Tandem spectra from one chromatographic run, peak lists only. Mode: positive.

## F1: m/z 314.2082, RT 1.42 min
strong (>30%): 149.0592
medium (5-30%): 105.0340 131.0020 149.0111 150.0658 215.1388
weak (<5%): 70.0626 115.0733 181.0580

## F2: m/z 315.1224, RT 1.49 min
strong (>30%): 105.0330 149.0589
medium (5-30%): 70.0660 72.0815 86.0963 131.0024 149.0096 150.0626 167.0225 169.1342 215.1388 216.1264 239.0429
weak (<5%): 106.0356 159.0635 177.0079

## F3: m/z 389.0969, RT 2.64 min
strong (>30%): 389.0979
medium (5-30%): 116.0665 128.0715 132.0442 150.0541 151.0642 161.0612 173.1298 177.0564 178.0461 195.0513 255.0723 269.0891 297.0863 299.0984 343.0897

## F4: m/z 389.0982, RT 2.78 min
strong (>30%): 389.0995
medium (5-30%): 128.0680 148.0383 150.0529 151.0595 195.0536 243.1322 255.0795 341.0833 343.0934 345.1070

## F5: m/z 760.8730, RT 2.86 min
strong (>30%): 231.1344 344.1824 631.3187 679.8460 680.3480 680.8486 760.8705
medium (5-30%): 142.0493 187.1045 201.0861 211.1056 215.1013 227.1012 292.1662 345.1842 431.2102 467.7510 592.3182 631.8205 632.3206 681.3484 681.8505

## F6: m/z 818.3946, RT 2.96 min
strong (>30%): 721.3396 818.3943
medium (5-30%): 142.0484 211.1090 328.1507 394.1960 425.2031 722.3397
weak (<5%): 114.0555 185.1340 213.1230 329.1659 395.2004 426.2030 495.2411 608.2964 609.2949 637.3203 644.0167 723.3591

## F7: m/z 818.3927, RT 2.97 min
strong (>30%): 721.3378 818.3950
medium (5-30%): 142.0518 185.1301 213.1231 227.1041 328.1504 394.1954 425.2055 644.0063 722.3476
weak (<5%): 637.3199 722.2966

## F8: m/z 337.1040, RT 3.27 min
strong (>30%): 195.1117
medium (5-30%): 110.0582 113.0583 120.0794 125.0679 131.0045 138.0553 143.1143 145.0259 149.0103 150.0544 165.1019 167.1160 177.0524 188.0682 196.1174 228.1334 337.1046
weak (<5%): 98.0588 195.0515

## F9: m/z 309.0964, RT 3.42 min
strong (>30%): 145.0274 177.0537
medium (5-30%): 117.0339 146.0302 149.0603 178.0575 287.1504

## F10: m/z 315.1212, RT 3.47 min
strong (>30%): 149.0591 188.0695
medium (5-30%): 86.0966 105.0331 131.0007 146.0587 149.0092 150.0617 157.1323 167.0217
weak (<5%): 144.0815 159.0893

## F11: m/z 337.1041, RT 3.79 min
strong (>30%): 120.0794
medium (5-30%): 121.0834 177.1013 178.1053 221.0708 249.0638 251.0812 295.0699 337.1023
weak (<5%): 277.0605

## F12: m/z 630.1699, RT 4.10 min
strong (>30%): 303.0855
medium (5-30%): 153.0165 177.0541 304.0891 325.0702 331.1010 476.1158
weak (<5%): 85.0280 129.0538 305.0916 345.0970 483.1118

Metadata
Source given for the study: food metagenome
Acquired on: maXis
Study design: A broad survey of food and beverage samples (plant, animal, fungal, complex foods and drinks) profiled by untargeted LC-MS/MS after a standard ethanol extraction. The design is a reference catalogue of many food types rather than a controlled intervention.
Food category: beverage_nonalcoholic
Setting: liquid
Material: beverage
Extract: ethanol-water (9:1)
Method: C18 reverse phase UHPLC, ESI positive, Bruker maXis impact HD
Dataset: GFOP - Food - Beverage - Data set 1
